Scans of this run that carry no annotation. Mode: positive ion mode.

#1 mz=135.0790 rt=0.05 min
{84.0319, 109} {93.0448, 999} {94.0526, 824} {135.0791, 642}

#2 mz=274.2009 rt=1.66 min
{70.0656, 711} {84.0810, 594} {95.0491, 732} {143.1068, 999} {149.0599, 872} {151.0756, 642} {153.0911, 777} {159.0919, 827} {181.0645, 808} {202.0861, 876} {213.0912, 727} {241.0860, 607} {242.0900, 649} {274.2035, 650}

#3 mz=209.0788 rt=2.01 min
{71.0495, 102} {72.0811, 103} {84.9599, 111} {93.0700, 92} {107.0856, 100} {109.0649, 113} {121.0649, 96} {123.0805, 127} {133.1012, 117} {149.0600, 128} {149.0963, 106} {151.1120, 138} {192.1384, 96} {209.0788, 999}

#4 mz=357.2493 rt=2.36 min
{70.0654, 999} {112.0869, 604} {357.2498, 190}

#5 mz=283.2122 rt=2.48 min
{70.0654, 999} {112.0869, 698} {283.2124, 175}

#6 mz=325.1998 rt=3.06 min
{70.0655, 231} {81.0701, 246} {93.0699, 296} {95.0856, 316} {99.0441, 351} {107.0855, 259} {109.0648, 381} {121.1012, 240} {123.0805, 311} {125.0961, 237} {209.1154, 225} {289.1791, 393} {306.2056, 287} {325.1983, 999}

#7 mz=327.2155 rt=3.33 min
{70.0654, 650} {71.0495, 692} {81.0700, 527} {83.0493, 601} {93.0700, 595} {95.0856, 679} {107.0855, 767} {109.1013, 612} {123.0804, 665} {125.0961, 932} {127.1116, 671} {155.1066, 530} {209.1537, 727} {291.1946, 999}

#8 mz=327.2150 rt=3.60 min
{59.0496, 554} {81.0701, 788} {93.0699, 554} {95.0855, 695} {99.0441, 534} {107.0855, 662} {109.1013, 535} {121.1012, 567} {123.0804, 617} {125.0961, 767} {155.1065, 620} {163.1118, 923} {249.1851, 604} {291.1944, 999}

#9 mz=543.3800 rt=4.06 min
{70.0654, 926} {81.0700, 585} {95.0855, 567} {107.0856, 793} {109.1012, 579} {125.0961, 862} {127.1116, 739} {143.1068, 528} {150.0913, 481} {155.1066, 490} {180.1018, 503} {441.3107, 943} {459.3217, 999} {489.3319, 572}

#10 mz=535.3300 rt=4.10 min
{81.0700, 116} {93.0700, 106} {95.0857, 108} {104.1069, 105} {107.0855, 170} {109.1011, 122} {121.1012, 104} {125.0960, 165} {180.1016, 100} {309.1660, 104} {333.2032, 172} {335.1833, 125} {393.2264, 107} {535.3287, 999}

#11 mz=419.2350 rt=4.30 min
{67.0546, 50} {70.0654, 60} {81.0701, 89} {93.0699, 92} {95.0855, 100} {107.0855, 96} {109.1011, 91} {119.0857, 53} {121.1012, 55} {125.0961, 100} {133.1010, 59} {149.0962, 92} {295.1436, 79} {419.2398, 999}

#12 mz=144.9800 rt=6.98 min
{62.9295, 156} {103.9556, 102} {121.9662, 999} {144.9822, 83}

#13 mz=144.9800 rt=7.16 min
{62.9295, 167} {103.9557, 107} {121.9663, 999} {144.9823, 78}

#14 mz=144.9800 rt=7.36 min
{62.9295, 154} {103.9556, 110} {121.9662, 999} {144.9823, 65}

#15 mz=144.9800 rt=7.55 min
{62.9295, 166} {103.9556, 108} {121.9662, 999} {144.9822, 67}

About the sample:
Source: Homo sapiens
Acquired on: Q Exactive
Preparation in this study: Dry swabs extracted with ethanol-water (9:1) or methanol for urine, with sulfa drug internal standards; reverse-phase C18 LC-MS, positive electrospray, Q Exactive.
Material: feces
Method: C18 positive ESI, Q Exactive
Extract: ethanol-water (9:1)
Clinical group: healthy
Dataset: Amerindians UrbanizationGradient
Accession: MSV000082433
